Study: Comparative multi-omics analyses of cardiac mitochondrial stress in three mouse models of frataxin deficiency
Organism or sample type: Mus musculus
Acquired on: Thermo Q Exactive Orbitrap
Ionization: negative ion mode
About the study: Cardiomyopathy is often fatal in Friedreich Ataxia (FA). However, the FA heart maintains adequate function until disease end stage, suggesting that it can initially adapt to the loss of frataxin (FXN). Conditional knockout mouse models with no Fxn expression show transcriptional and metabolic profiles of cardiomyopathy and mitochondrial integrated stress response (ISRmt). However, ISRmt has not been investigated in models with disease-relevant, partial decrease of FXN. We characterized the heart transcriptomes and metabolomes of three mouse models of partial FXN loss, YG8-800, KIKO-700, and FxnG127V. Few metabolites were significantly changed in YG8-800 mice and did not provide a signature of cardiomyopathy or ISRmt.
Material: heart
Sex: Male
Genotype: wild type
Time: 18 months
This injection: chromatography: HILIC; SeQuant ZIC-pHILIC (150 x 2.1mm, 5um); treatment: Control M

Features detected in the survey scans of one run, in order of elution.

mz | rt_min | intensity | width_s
145.014 | 16.09 | 2.1e4 | 144
177.055 | 16.09 | 1.9e4 | 170
197.045 | 16.09 | 1.9e4 | 100
128.040 | 16.09 | 1.6e4 | 16
186.041 | 16.11 | 1.7e4 | 84
231.087 | 16.11 | 1.3e4 | 53
137.072 | 16.11 | 1.3e4 | 60
205.072 | 16.13 | 1.4e4 | 128
168.005 | 16.16 | 2.1e4 | 137
166.062 | 16.16 | 1.5e4 | 61
122.061 | 16.16 | 1.4e4 | 34
173.035 | 16.16 | 1.2e4 | 17
89.045 | 16.16 | 1.2e4 | 37
105.038 | 16.18 | 2.1e4 | 289
89.046 | 16.18 | 1.4e4 | 45
94.981 | 16.20 | 3.3e4 | 177
106.023 | 16.20 | 1.5e4 | 9
391.040 | 16.20 | 1.3e4 | 11
119.031 | 16.22 | 1.6e4 | 111
169.025 | 16.24 | 1.8e4 | 189
160.025 | 16.24 | 1.2e4 | 9
200.056 | 16.24 | 1.2e4 | 38
174.108 | 16.27 | 8.4e4 | 24
172.958 | 16.27 | 3.2e4 | 94
209.081 | 16.27 | 2.1e4 | 30
271.081 | 16.29 | 5.0e4 | 22
337.110 | 16.29 | 3.2e4 | 26
375.066 | 16.29 | 1.8e4 | 22
83.014 | 16.29 | 1.4e4 | 25
165.041 | 16.29 | 1.3e4 | 25
231.063 | 16.31 | 3.1e4 | 25
119.947 | 16.31 | 2.3e4 | 129
156.078 | 16.31 | 1.4e4 | 9
145.025 | 16.31 | 1.2e4 | 8
255.107 | 16.33 | 1.2e5 | 26
131.082 | 16.33 | 1.0e5 | 24
293.063 | 16.33 | 4.0e4 | 26
153.056 | 16.33 | 2.2e4 | 255
119.024 | 16.33 | 2.0e4 | 53
174.102 | 16.33 | 2.0e4 | 20
